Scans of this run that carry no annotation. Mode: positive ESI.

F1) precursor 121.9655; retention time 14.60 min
ion 121.9662: 999
ion 122.0897: 89

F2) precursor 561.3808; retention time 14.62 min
ion 89.0593: 999
ion 133.0812: 330
ion 158.9565: 261
ion 165.0919: 286
ion 166.0972: 278
ion 188.0995: 356
ion 221.1277: 261
ion 225.8175: 234
ion 226.9608: 321
ion 232.1083: 286
ion 232.1310: 460
ion 253.1409: 252
ion 254.1405: 226
ion 276.1659: 261
ion 277.2222: 512
ion 284.1415: 217
ion 305.1499: 234
ion 355.9018: 217
ion 361.2527: 234
ion 367.7497: 234
ion 370.2157: 252
ion 388.9478: 373
ion 403.2332: 234
ion 405.2324: 313
ion 496.7972: 226
ion 539.2780: 261
ion 547.3615: 330
ion 549.8170: 339
ion 552.8574: 495
ion 553.3876: 339
ion 555.3546: 252
ion 557.8387: 269
ion 558.3336: 226
ion 559.2565: 234
ion 559.5271: 295
ion 561.3812: 651

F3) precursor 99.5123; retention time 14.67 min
ion 88.0050: 113
ion 92.9486: 62
ion 97.0108: 999
ion 97.9860: 62
ion 98.0083: 64

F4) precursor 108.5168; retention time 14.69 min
ion 96.0062: 618
ion 97.0097: 999
ion 106.0158: 400

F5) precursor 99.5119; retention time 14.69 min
ion 88.0046: 519
ion 88.0557: 29
ion 89.0094: 47
ion 96.9585: 45
ion 97.0091: 999
ion 98.0052: 234

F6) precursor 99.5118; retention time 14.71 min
ion 80.0039: 74
ion 88.0031: 175
ion 88.9995: 75
ion 90.9486: 38
ion 92.9559: 67
ion 96.0082: 38
ion 97.0086: 999
ion 98.0077: 71

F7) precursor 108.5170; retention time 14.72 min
ion 78.0001: 107
ion 86.0062: 197
ion 87.0033: 838
ion 90.9482: 49
ion 93.0021: 87
ion 96.0096: 999
ion 97.0080: 301
ion 105.0125: 343
ion 106.0155: 97

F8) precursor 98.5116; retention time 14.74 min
ion 86.0062: 32
ion 87.0042: 999
ion 88.0059: 35
ion 90.9461: 29
ion 95.0117: 32
ion 96.0087: 656
ion 97.0090: 133

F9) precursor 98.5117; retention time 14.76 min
ion 77.9982: 60
ion 86.0060: 35
ion 87.0037: 999
ion 88.0115: 36
ion 90.9491: 27
ion 95.0114: 35
ion 96.0088: 894
ion 97.0090: 339

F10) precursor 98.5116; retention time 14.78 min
ion 77.9982: 25
ion 86.0032: 24
ion 87.0041: 999
ion 87.0603: 26
ion 88.0039: 55
ion 88.9501: 65
ion 90.9461: 31
ion 95.0117: 36
ion 96.0087: 743
ion 97.0093: 34

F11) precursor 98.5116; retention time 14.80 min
ion 77.9766: 49
ion 87.0039: 999
ion 88.0044: 87
ion 89.8918: 37
ion 90.9479: 77
ion 95.0284: 21
ion 96.0083: 658
ion 97.0072: 109

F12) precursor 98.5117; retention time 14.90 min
ion 86.0067: 21
ion 87.0038: 999
ion 88.0024: 22
ion 90.9499: 83
ion 96.0087: 517
ion 97.0086: 51

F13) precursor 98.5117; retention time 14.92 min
ion 77.9975: 26
ion 86.0033: 20
ion 87.0045: 999
ion 90.9462: 38
ion 96.0089: 960
ion 97.0101: 23

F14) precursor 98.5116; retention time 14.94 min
ion 77.9989: 68
ion 86.0061: 28
ion 87.0037: 999
ion 87.0922: 23
ion 88.0044: 26
ion 95.0109: 31
ion 96.0087: 951
ion 97.0084: 47

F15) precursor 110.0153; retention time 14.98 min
ion 87.0047: 574
ion 88.0050: 97
ion 90.9494: 365
ion 94.9870: 130
ion 96.0083: 999
ion 97.0081: 139
ion 99.9483: 356
ion 105.0153: 134

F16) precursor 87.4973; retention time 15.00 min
ion 86.0070: 192
ion 87.0056: 999
ion 87.1378: 32
ion 87.5048: 254

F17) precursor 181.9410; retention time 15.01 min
ion 102.9459: 68
ion 105.9355: 34
ion 108.0867: 34
ion 112.9587: 120
ion 113.9679: 55
ion 115.9672: 43
ion 121.0227: 83
ion 130.9688: 210
ion 131.9832: 99
ion 135.9449: 52
ion 140.9542: 126
ion 141.9604: 999
ion 142.9626: 145
ion 148.8298: 71
ion 150.9578: 59
ion 157.9761: 157
ion 159.9705: 783
ion 161.9463: 55
ion 163.9470: 89
ion 169.8943: 68
ion 169.9900: 89
ion 177.9851: 142

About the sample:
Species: Citrus sinensis
MS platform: maXis 4G
Material: leaf
Extract: ethanol (100%)
Title: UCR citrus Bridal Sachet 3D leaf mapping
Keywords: citrus, orange, HLB, greening, leaf
Accession: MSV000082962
